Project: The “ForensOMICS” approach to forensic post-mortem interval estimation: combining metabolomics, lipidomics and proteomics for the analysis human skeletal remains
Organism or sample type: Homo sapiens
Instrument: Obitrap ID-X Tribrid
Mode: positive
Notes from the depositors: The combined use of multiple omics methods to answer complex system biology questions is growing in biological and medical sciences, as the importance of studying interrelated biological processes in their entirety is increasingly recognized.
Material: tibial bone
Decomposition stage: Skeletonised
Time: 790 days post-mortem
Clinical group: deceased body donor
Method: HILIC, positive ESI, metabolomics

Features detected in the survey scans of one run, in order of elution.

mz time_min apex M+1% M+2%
265.156 9.98 4.9e4 - -
226.165 9.98 4.6e4 - -
254.110 9.98 4.3e4 - -
253.126 9.99 6.9e4 - -
437.211 9.99 5.2e4 - -
324.163 9.99 5.0e4 - -
372.187 10.02 1.7e5 17 -
357.176 10.02 4.7e4 - -
509.270 10.04 7.8e4 - -
382.208 10.04 7.5e4 25 -
343.208 10.04 4.9e4 - -
301.234 10.04 4.4e4 - -
531.252 10.04 4.2e4 - -
125.986 10.05 1.2e5 - -
130.159 10.06 3.0e5 - -
413.213 10.06 7.2e4 - -
435.195 10.06 6.7e4 - -
173.459 10.06 6.0e4 - -
370.208 10.06 4.5e4 - -
301.150 10.07 2.2e5 12 -
295.137 10.08 5.7e4 - -
323.131 10.08 4.0e4 - -
125.986 10.10 1.3e5 - -
246.144 10.10 1.3e5 - -
384.271 10.11 6.4e4 - -
132.065 10.12 5.2e4 - -
328.232 10.13 1.1e5 - -
835.583 10.13 7.5e4 - -
402.197 10.13 4.8e4 - -
499.250 10.13 4.7e4 - -
523.334 10.13 4.6e4 - -
433.283 10.13 4.5e4 - -
578.076 10.13 4.3e4 - -
879.609 10.13 4.2e4 - -
607.427 10.13 4.2e4 - -
260.171 10.16 1.2e5 - -
296.132 10.16 6.8e4 - -
230.197 10.17 1.4e5 - -
689.991 10.17 9.0e4 50 -
660.482 10.17 8.6e4 - -
755.528 10.17 6.5e4 107 -
567.025 10.17 6.5e4 - -
682.997 10.17 5.1e4 - -
493.983 10.17 4.8e4 - -
557.913 10.17 4.5e4 - -
539.048 10.17 4.4e4 57 -
565.359 10.17 4.4e4 - -
218.113 10.17 4.1e4 - -
646.467 10.17 4.1e4 - -
621.892 10.17 4.0e4 - -
244.128 10.18 2.1e5 10 -
520.331 10.18 1.5e5 - -
615.955 10.18 1.5e5 - -
203.040 10.18 1.1e5 - -
791.557 10.18 9.4e4 - -
372.259 10.18 8.6e4 - -
704.508 10.18 8.6e4 - -
392.190 10.18 8.6e4 - -
414.197 10.18 8.0e4 - -
266.110 10.18 7.0e4 - -
339.014 10.18 5.3e4 - -
453.245 10.18 4.8e4 - -
770.547 10.18 4.7e4 48 -
508.324 10.18 4.5e4 68 -
416.243 10.18 4.4e4 - -
226.165 10.18 4.1e4 - -
477.309 10.18 4.0e4 - -
352.158 10.19 7.7e4 - -
284.206 10.19 7.5e4 - -
412.218 10.19 6.1e4 - -
526.260 10.19 6.0e4 - -
665.919 10.19 5.0e4 - -
491.874 10.19 4.6e4 - -
202.118 10.19 4.6e4 - -
464.222 10.19 4.2e4 - -
843.581 10.19 3.9e4 - -
393.185 10.19 4.3e4 - -
571.427 10.23 1.9e5 - -
748.033 10.23 1.6e5 - -
341.124 10.23 1.4e5 - -
623.450 10.23 1.1e5 - -
557.411 10.23 9.1e4 - -
327.200 10.23 7.6e4 - -
116.070 10.23 6.5e4 - -
748.534 10.23 6.5e4 - -
836.084 10.23 5.7e4 61 -
217.055 10.23 5.5e4 - -
621.391 10.23 5.0e4 - -
597.297 10.23 4.7e4 - -
285.042 10.23 4.4e4 - -
510.266 10.23 4.0e4 - -
593.440 10.26 2.1e5 - -
125.986 10.26 2.0e5 - -
229.117 10.26 1.9e5 10 -
388.254 10.26 1.9e5 - -
704.007 10.26 1.7e5 - -
769.544 10.26 1.5e5 - -
813.570 10.26 9.1e4 - -
712.004 10.26 8.1e4 - -
416.285 10.26 8.0e4 - -
577.742 10.26 6.3e4 - -
460.310 10.26 6.2e4 - -
504.336 10.26 6.1e4 - -
240.180 10.26 6.0e4 - -
816.638 10.26 5.3e4 - -
259.139 10.26 5.2e4 - -
821.568 10.26 4.6e4 78 -
753.469 10.26 4.5e4 - -
493.649 10.26 4.5e4 - -
537.675 10.26 4.4e4 - -
607.093 10.26 4.4e4 - -
478.974 10.26 4.0e4 - -
563.067 10.29 4.4e4 - -
228.181 10.30 2.3e5 11 -
286.139 10.30 1.1e5 - -
343.208 10.30 7.3e4 - -
191.040 10.32 4.5e4 - -
322.147 10.33 1.8e5 - -
281.121 10.33 7.4e4 - -
383.192 10.33 7.4e4 - -
300.166 10.34 5.2e4 - -
145.169 10.39 1.1e5 - -
601.939 10.39 8.0e4 - -
510.266 10.39 5.8e4 - -
414.245 10.39 5.3e4 - -
546.263 10.39 5.3e4 - -
524.281 10.39 5.2e4 - -
567.025 10.39 4.9e4 - -
287.243 10.39 4.8e4 - -
191.466 10.39 4.7e4 - -
178.122 10.39 4.4e4 - -
535.258 10.39 4.3e4 - -
307.137 10.42 4.2e4 - -
285.155 10.43 1.3e5 15 -
511.250 10.44 5.7e4 24 -
200.175 10.46 4.3e4 - -
156.149 10.47 7.3e4 - -
287.218 10.47 5.5e4 - -
189.086 10.48 6.7e4 - -
225.095 10.48 4.3e4 - -
246.155 10.50 1.5e5 10 -
356.192 10.52 7.9e4 17 -
378.174 10.52 4.2e4 - -
259.139 10.55 5.4e4 - -
548.392 10.55 4.8e4 - -
121.966 10.56 6.0e4 - -
501.244 10.60 6.3e4 22 -
317.192 10.60 5.1e4 - -
494.810 10.62 1.6e5 - -
470.810 10.62 5.0e4 - -
286.139 10.62 3.9e4 - -
471.794 10.63 7.3e4 - -
125.986 10.64 2.6e5 - -
681.492 10.64 2.0e5 33 -
725.518 10.64 1.9e5 - -
747.531 10.64 1.6e5 - -
303.883 10.64 1.5e5 - -
527.401 10.64 1.2e5 - -
601.437 10.64 1.2e5 - -
564.357 10.64 1.1e5 - -
667.477 10.64 1.0e5 39 -
711.503 10.64 9.5e4 - -
579.424 10.64 9.3e4 60 -
549.916 10.64 8.1e4 - -
535.398 10.64 7.9e4 - -
623.952 10.64 7.5e4 - -
139.987 10.64 7.0e4 - -
505.890 10.64 5.6e4 - -
491.373 10.64 5.3e4 - -
616.456 10.64 5.2e4 41 -
140.995 10.64 5.1e4 - -
483.375 10.64 4.9e4 61 -
521.771 10.64 4.7e4 - -
709.443 10.64 4.6e4 - -
740.461 10.64 4.6e4 - -
143.958 10.64 4.6e4 - -
572.430 10.64 4.3e4 - -
186.980 10.64 4.2e4 - -
118.086 10.65 3.0e5 - -
283.187 10.65 1.2e5 - -
510.266 10.65 4.9e4 - -
687.430 10.65 4.8e4 - -
835.583 10.65 4.4e4 - -
398.203 10.66 5.7e4 - -
258.109 10.66 5.3e4 - -
281.121 10.67 6.0e4 - -
220.105 10.72 7.0e4 - -
342.176 10.72 5.6e4 - -
154.133 10.73 1.3e5 - -
494.810 10.74 7.0e4 - -
112.086 10.79 6.3e4 - -
379.208 10.82 6.3e4 - -
188.175 10.84 1.1e5 - -
356.240 10.84 4.5e4 - -
558.265 10.86 4.7e4 31 -
202.166 10.87 2.0e5 8 -
130.159 10.88 3.0e5 - -
257.196 10.88 5.7e4 - -
173.460 10.90 5.0e4 - -
494.811 10.92 8.9e4 - -
131.129 10.97 5.9e4 - -
285.203 10.99 6.8e4 - -
356.240 11.00 4.8e4 - -
130.159 11.01 2.8e5 - -
118.086 11.01 2.4e5 - -
186.134 11.05 4.0e4 - -
130.159 11.06 2.7e5 - -
470.810 11.07 6.5e4 - -
220.150 11.09 6.9e4 59 -
303.883 11.10 1.4e5 - -
117.138 11.10 5.5e4 - -
453.784 11.10 5.1e4 - -
130.159 11.11 2.8e5 - -
118.086 11.11 2.6e5 - -
494.810 11.11 2.2e5 10 -
521.771 11.11 5.6e4 - -
471.794 11.12 1.2e5 15 -
229.481 11.12 4.0e4 - -
173.461 11.14 7.9e4 - -
401.261 11.14 5.9e4 - -
534.051 11.14 4.6e4 - -
581.701 11.14 4.4e4 - -
652.409 11.15 6.9e4 - -
504.337 11.15 3.9e4 - -
367.120 11.17 7.2e4 - -
259.187 11.18 1.3e5 - -
365.105 11.18 5.8e4 - -
130.159 11.19 2.9e5 - -
494.810 11.25 1.7e5 - -
303.883 11.25 1.5e5 - -
471.794 11.25 1.1e5 - -
470.811 11.25 4.8e4 - -
130.159 11.31 2.9e5 - -
118.086 11.31 2.5e5 - -
130.159 11.39 2.6e5 - -
118.086 11.45 2.3e5 - -
184.985 11.46 9.8e4 - -
494.810 11.46 7.2e4 - -
139.987 11.46 7.2e4 - -
140.995 11.46 4.4e4 - -
143.958 11.46 4.0e4 - -
130.159 11.47 2.9e5 - -
521.334 11.51 4.5e4 - -
638.470 11.55 5.8e4 - -
343.874 11.56 4.8e4 - -
118.086 11.60 3.0e5 - -
712.005 11.60 6.8e4 - -
563.401 11.60 4.0e4 56 -
550.418 11.60 3.9e4 - -
130.159 11.70 2.8e5 - -
173.460 11.81 4.0e4 - -
202.227 11.82 6.3e4 - -
174.134 11.94 1.4e5 - -
130.159 11.99 2.8e5 - -
350.892 12.09 6.2e4 - -
118.086 12.18 2.4e5 - -
130.158 12.21 2.9e5 - -
127.058 12.21 4.7e4 - -
220.934 12.24 1.3e5 - -
152.947 12.24 6.0e4 - -
173.459 12.24 4.1e4 - -
282.904 12.28 5.0e4 - -
118.086 12.33 2.3e5 - -
294.877 12.35 6.6e4 - -
118.086 12.40 2.3e5 - -
130.158 12.41 2.4e5 - -
226.890 12.41 5.8e4 - -
362.865 12.42 4.2e4 - -
164.920 12.43 1.1e5 - -
287.860 12.48 4.3e4 - -
130.158 12.49 2.5e5 - -
494.810 12.51 6.6e4 - -
118.086 12.53 2.4e5 - -
284.869 12.55 4.4e4 - -
533.715 12.56 4.4e4 - -
269.925 12.60 5.0e4 - -
366.909 12.61 1.1e5 - -
248.021 12.61 8.6e4 - -
252.976 12.61 7.4e4 - -
292.941 12.61 6.5e4 - -
257.932 12.61 6.4e4 - -
137.983 12.61 4.8e4 - -
367.970 12.61 4.8e4 - -
501.822 12.61 4.7e4 - -
482.963 12.61 4.4e4 - -
596.895 12.61 4.3e4 - -
235.950 12.61 4.3e4 - -
363.015 12.61 4.2e4 - -
601.850 12.61 4.1e4 - -
597.957 12.61 3.9e4 - -
283.906 12.62 4.6e4 - -
381.873 12.64 1.3e5 - -
481.902 12.64 7.4e4 - -
486.857 12.64 6.6e4 - -
386.829 12.64 6.3e4 - -
403.855 12.65 4.3e4 - -
491.813 12.66 4.2e4 - -
371.864 12.67 7.7e4 - -
130.159 12.69 2.1e5 - -
118.086 12.70 2.6e5 - -
142.938 12.70 1.3e5 - -
262.887 12.71 1.3e5 - -
376.820 12.71 5.0e4 - -
382.836 12.72 5.5e4 - -
297.896 12.74 5.7e4 - -
130.158 12.77 2.3e5 - -
164.920 12.83 7.7e4 - -
118.086 12.84 2.6e5 - -
287.860 12.84 5.6e4 - -
328.232 12.88 7.6e4 - -
372.258 12.88 5.9e4 - -
416.284 12.88 5.3e4 - -
464.372 12.88 4.7e4 - -
133.085 12.89 4.2e4 - -
130.016 12.96 4.6e4 - -
110.008 12.98 2.3e5 - -
128.019 12.99 2.8e5 16 -
202.996 12.99 8.8e4 - -
110.008 13.00 2.7e5 15 16
272.941 13.00 4.0e4 - -
494.810 13.01 7.3e4 - -
303.883 13.01 5.7e4 - -
152.035 13.01 5.2e4 - -
471.794 13.01 5.0e4 - -
130.159 13.02 2.4e5 - -
110.008 13.03 2.6e5 - -
130.158 13.12 2.3e5 - -
328.232 13.12 5.2e4 - -
494.810 13.26 7.0e4 - -
471.794 13.26 5.1e4 - -
130.158 13.29 2.2e5 - -
505.388 13.30 7.1e4 - -
549.916 13.30 6.9e4 - -
734.016 13.30 4.6e4 - -
682.495 13.30 4.1e4 - -
563.067 13.30 4.0e4 - -
118.086 13.39 2.6e5 - -
130.159 13.39 2.4e5 - -
141.958 13.39 1.9e5 - -
124.086 13.39 7.1e4 - -
182.984 13.39 6.7e4 - -
747.531 13.39 6.6e4 - -
733.515 13.39 4.9e4 - -
372.258 13.39 4.1e4 - -
113.963 13.39 4.0e4 - -
294.877 13.43 4.4e4 - -
494.810 13.48 7.9e4 - -
130.158 13.50 2.4e5 - -
182.984 13.50 1.3e5 - -
113.963 13.50 8.2e4 - -
159.969 13.50 6.1e4 - -
288.921 13.56 7.3e4 - -
226.890 13.56 6.3e4 - -
204.908 13.56 4.1e4 - -
494.810 13.60 5.8e4 - -
124.086 13.61 5.3e4 - -
356.848 13.61 5.1e4 - -
173.460 13.61 4.5e4 - -
329.887 13.63 4.4e4 - -
306.871 13.64 4.2e4 - -
126.989 13.67 1.5e5 - -
239.966 13.68 4.2e4 - -
448.833 13.70 7.7e4 - -
168.015 13.70 5.4e4 - -
391.858 13.70 4.7e4 - -
126.989 13.71 1.6e5 12 -
578.790 13.71 5.1e4 - -
474.832 13.72 2.5e5 6 -
385.901 13.72 1.3e5 - -
542.819 13.72 9.5e4 - -
307.905 13.72 7.3e4 - -
672.776 13.72 5.1e4 - -
734.746 13.72 5.0e4 - -
318.875 13.72 4.7e4 - -
610.746 13.72 4.2e4 - -
418.818 13.72 4.0e4 - -
344.875 13.73 2.5e5 - -
412.862 13.73 1.9e5 - -
362.885 13.73 1.9e5 9 -
604.789 13.73 1.0e5 - -
129.979 13.73 9.2e4 - -
273.954 13.73 6.9e4 - -
177.947 13.73 4.1e4 - -
141.958 13.74 2.2e5 - -
182.984 13.74 9.0e4 - -
112.978 13.74 7.6e4 - -
124.086 13.74 6.9e4 - -
162.007 13.74 6.1e4 - -
129.981 13.74 5.4e4 - -
144.991 13.75 7.7e4 16 -
250.938 13.75 6.6e4 - -
256.947 13.75 4.0e4 - -
185.023 13.78 4.6e4 - -
102.970 13.79 1.0e5 - -
480.849 13.87 7.6e4 - -
386.863 13.87 6.5e4 - -
516.820 13.87 5.7e4 - -
300.914 13.87 5.7e4 - -
325.915 13.87 4.1e4 - -
125.991 13.88 3.9e4 - -
